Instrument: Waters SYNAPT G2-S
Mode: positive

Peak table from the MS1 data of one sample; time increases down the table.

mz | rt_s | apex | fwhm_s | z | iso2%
358.044 | 954 | 1.0e3 | 20 | - | -
432.083 | 954 | 9.7e2 | 128 | - | -
847.680 | 954 | 8.9e2 | 37 | - | -
799.682 | 954 | 8.2e2 | 15 | 1 | -
535.472 | 954 | 7.3e2 | 41 | - | -
831.679 | 958 | 1.3e4 | 29 | 1 | 21
796.735 | 958 | 6.7e3 | 25 | 1 | 19
810.750 | 958 | 6.4e3 | 29 | 1 | 16
836.767 | 958 | 5.5e3 | 29 | 1 | -
537.485 | 958 | 3.7e3 | 36 | 1 | -
577.516 | 958 | 3.6e3 | 29 | 1 | -
523.470 | 958 | 3.3e3 | 37 | 1 | -
837.765 | 958 | 2.1e3 | 22 | - | -
575.500 | 958 | 1.9e3 | 29 | 1 | -
563.500 | 958 | 1.7e3 | 25 | 1 | -
267.999 | 958 | 1.4e3 | 69 | - | -
801.687 | 958 | 1.4e3 | 37 | 1 | -
815.705 | 958 | 1.3e3 | 25 | 1 | -
357.012 | 958 | 1.3e3 | 135 | - | -
445.118 | 958 | 1.2e3 | 74 | - | -
550.486 | 958 | 9.2e2 | 74 | - | -
491.051 | 958 | 8.2e2 | 225 | - | -
640.589 | 958 | 7.7e2 | 37 | - | -
845.695 | 963 | 1.4e4 | 29 | 1 | 22
551.501 | 963 | 5.2e3 | 37 | 1 | 11
221.084 | 963 | 4.4e3 | 246 | - | -
223.063 | 963 | 2.6e3 | 91 | - | -
504.106 | 963 | 2.3e3 | 164 | - | -
400.983 | 963 | 2.3e3 | 69 | 1 | -
603.531 | 963 | 2.2e3 | 37 | 1 | -
565.516 | 963 | 2.1e3 | 37 | 1 | -
209.011 | 963 | 1.8e3 | 90 | - | -
371.100 | 963 | 1.8e3 | 78 | - | -
369.350 | 963 | 1.2e3 | 41 | - | -
291.994 | 963 | 9.7e2 | 164 | - | -
605.546 | 963 | 9.6e2 | 34 | - | -
313.273 | 963 | 8.1e2 | 99 | - | -
737.635 | 963 | 7.5e2 | 66 | - | -
824.765 | 966 | 8.5e3 | 25 | 1 | 16
838.781 | 966 | 4.8e3 | 29 | 1 | 20
431.085 | 966 | 3.1e3 | 144 | - | -
209.029 | 966 | 9.0e2 | 86 | - | -
668.614 | 971 | 1.7e3 | 57 | 1 | -
829.721 | 971 | 1.7e3 | 34 | 1 | -
191.001 | 971 | 8.5e2 | 86 | - | -
644.492 | 971 | 7.4e2 | 62 | - | -
297.045 | 975 | 1.5e3 | 230 | - | -
265.020 | 975 | 1.2e3 | 74 | - | -
372.100 | 975 | 7.1e2 | 86 | - | -
579.532 | 978 | 2.0e3 | 34 | 1 | -
212.164 | 978 | 8.8e2 | 246 | - | -
432.087 | 983 | 1.2e3 | 83 | - | -
256.263 | 983 | 8.3e2 | 193 | - | -
696.649 | 987 | 1.1e3 | 86 | 1 | -
523.596 | 987 | 9.1e2 | 71 | - | -
223.082 | 987 | 7.5e2 | 189 | - | -
664.461 | 991 | 1.7e3 | 29 | - | -
519.137 | 995 | 1.1e3 | 292 | - | -
608.381 | 995 | 9.2e2 | 34 | - | -
186.185 | 995 | 8.8e2 | 164 | - | -
813.638 | 995 | 7.2e2 | 49 | - | -
763.216 | 1000 | 2.9e3 | 201 | - | -
846.700 | 1000 | 1.0e3 | 66 | - | -
224.165 | 1000 | 8.8e2 | 118 | - | -
441.319 | 1000 | 8.7e2 | 201 | - | -
178.121 | 1000 | 8.3e2 | 66 | - | -
759.564 | 1000 | 7.4e2 | 160 | - | -
723.509 | 1003 | 1.3e3 | 106 | - | -
764.531 | 1003 | 1.1e3 | 61 | 1 | -
166.159 | 1003 | 9.3e2 | 255 | - | -
102.091 | 1003 | 7.7e2 | 118 | - | -
325.211 | 1003 | 7.6e2 | 46 | - | -
824.757 | 1007 | 1.3e3 | 29 | - | -
210.185 | 1007 | 1.3e3 | 279 | - | -
170.137 | 1007 | 1.3e3 | 98 | - | -
445.082 | 1007 | 1.1e3 | 156 | - | -
603.525 | 1007 | 8.5e2 | 66 | - | -
822.738 | 1007 | 7.7e2 | 32 | - | -
552.633 | 1012 | 1.1e3 | 98 | - | -
788.609 | 1012 | 8.3e2 | 83 | - | -
327.968 | 1012 | 7.7e2 | 29 | - | -
762.216 | 1015 | 8.5e3 | 271 | - | -
786.600 | 1015 | 1.2e3 | 111 | - | -
490.054 | 1015 | 9.2e2 | 151 | - | -
732.541 | 1015 | 7.4e2 | 209 | - | -
323.196 | 1020 | 1.4e3 | 160 | - | -
710.202 | 1020 | 1.2e3 | 172 | - | -
261.196 | 1020 | 7.9e2 | 247 | - | -
782.723 | 1020 | 7.1e2 | 128 | - | -
764.537 | 1024 | 8.5e2 | 37 | - | -
432.279 | 1024 | 7.7e2 | 83 | - | -
758.219 | 1029 | 6.2e4 | 258 | - | -
837.245 | 1029 | 1.6e3 | 37 | - | -
845.696 | 1029 | 1.2e3 | 140 | - | -
388.395 | 1029 | 8.9e2 | 20 | - | -
327.200 | 1032 | 2.2e3 | 245 | - | -
689.197 | 1032 | 2.1e3 | 179 | - | -
195.122 | 1032 | 8.3e2 | 262 | - | -
290.174 | 1032 | 7.4e2 | 41 | - | -
347.315 | 1032 | 7.2e2 | 53 | - | -
